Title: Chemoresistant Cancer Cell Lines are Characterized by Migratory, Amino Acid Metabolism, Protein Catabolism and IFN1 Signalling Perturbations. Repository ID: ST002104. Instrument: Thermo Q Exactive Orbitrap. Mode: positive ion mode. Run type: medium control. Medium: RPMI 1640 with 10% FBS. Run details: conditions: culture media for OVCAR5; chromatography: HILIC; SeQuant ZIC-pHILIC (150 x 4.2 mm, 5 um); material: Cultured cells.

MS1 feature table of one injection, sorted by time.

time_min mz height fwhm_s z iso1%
7.61 146.964 9.7e5 7 - -
7.61 160.043 7.4e5 14 - -
7.61 376.342 5.2e5 14 - -
7.62 120.056 1.5e6 11 - -
7.62 153.859 1.1e6 15 - -
7.62 760.583 8.6e5 33 - -
7.62 332.930 7.8e5 17 - -
7.62 146.932 7.4e5 24 - -
7.62 180.077 6.8e5 7 - -
7.62 564.203 6.3e5 15 - -
7.62 235.869 6.3e5 10 - -
7.62 176.092 5.4e5 14 - -
7.64 413.288 1.1e6 17 - -
7.65 220.129 7.2e5 31 - -
7.65 227.187 6.4e5 6 - -
7.67 134.081 1.1e6 13 - -
7.67 586.185 7.3e5 23 - -
7.67 103.950 5.1e5 21 - -
7.68 146.968 1.8e6 32 - -
7.68 244.263 9.3e5 49 - -
7.68 242.112 8.5e5 19 - -
7.68 243.103 7.6e5 7 - -
7.68 295.158 5.9e5 8 - -
7.68 138.066 5.5e5 8 - -
7.70 245.095 3.0e6 42 - -
7.71 170.104 3.2e6 5 - -
7.71 141.114 2.5e6 74 - -
7.71 397.080 7.8e5 25 - -
7.73 170.055 3.3e6 10 - -
7.73 144.961 3.1e6 21 - -
7.73 124.076 1.9e6 12 - -
7.73 274.033 1.6e6 13 - -
7.73 124.039 1.5e6 8 - -
7.73 316.137 1.1e6 61 - -
7.73 356.279 6.0e5 19 - -
7.74 196.078 2.8e6 14 - -
7.74 454.892 1.4e6 9 - -
7.74 186.124 1.2e6 53 - -
7.74 401.077 6.7e5 5 - -
7.74 118.065 6.6e5 10 - -
7.74 166.981 5.6e5 13 - -
7.76 195.081 1.1e6 6 - -
7.76 151.097 9.7e5 18 - -
7.76 300.041 7.3e5 6 - -
7.77 452.893 3.2e6 12 - -
7.77 171.078 2.6e6 14 - -
7.77 145.031 1.4e6 17 - -
7.77 346.145 1.1e6 10 - -
7.77 271.119 9.3e5 33 - -
7.79 450.895 2.8e6 12 - -
7.79 396.249 1.9e6 13 - -
7.79 365.958 1.7e6 14 - -
7.79 144.934 1.6e6 77 - -
7.79 170.137 1.3e6 11 - -
7.79 543.825 6.0e5 6 - -
7.79 397.177 5.6e5 5 - -
7.80 637.385 2.5e6 19 1 37
7.80 286.103 1.1e6 14 - -
7.80 364.963 8.5e5 11 - -
7.80 541.827 7.9e5 9 - -
7.80 198.078 7.2e5 15 - -
7.82 227.064 9.8e5 40 - -
7.83 207.076 9.5e5 11 - -
7.85 95.060 1.5e6 104 - -
7.85 154.061 8.8e5 16 - -
7.85 413.288 6.9e5 8 - -
7.85 421.055 6.5e5 14 - -
7.85 419.773 5.6e5 7 - -
7.86 145.001 3.1e6 7 - -
7.86 190.107 1.8e6 16 - -
7.86 462.151 1.5e6 9 - -
7.86 377.145 1.3e6 14 - -
7.86 146.999 1.3e6 5 - -
7.86 113.035 8.5e5 11 - -
7.86 399.127 7.6e5 10 - -
7.88 186.076 1.1e6 13 - -
7.88 146.060 7.3e5 10 - -
7.88 147.085 7.1e5 14 - -
7.89 147.028 8.3e5 70 - -
7.89 204.087 5.3e5 13 - -
7.91 617.405 9.1e5 18 - -
7.91 129.958 4.8e5 21 - -
7.92 144.955 7.1e5 15 - -
7.92 100.112 6.1e5 29 - -
7.92 267.077 5.3e5 12 - -
7.94 102.055 3.1e6 10 - -
7.94 300.204 1.0e6 25 - -
7.94 503.194 6.8e5 13 - -
7.94 227.187 6.7e5 11 - -
7.95 104.959 8.7e5 17 - -
7.95 331.253 6.3e5 5 - -
7.95 418.776 5.7e5 9 - -
7.95 333.811 5.7e5 12 - -
7.95 227.103 4.9e5 17 - -
7.97 144.963 1.9e6 15 - -
7.97 227.677 1.1e6 5 - -
7.97 370.753 9.7e5 31 - -
7.97 279.159 6.0e5 32 - -
7.98 209.165 7.4e5 8 - -
7.98 114.055 7.4e5 16 - -
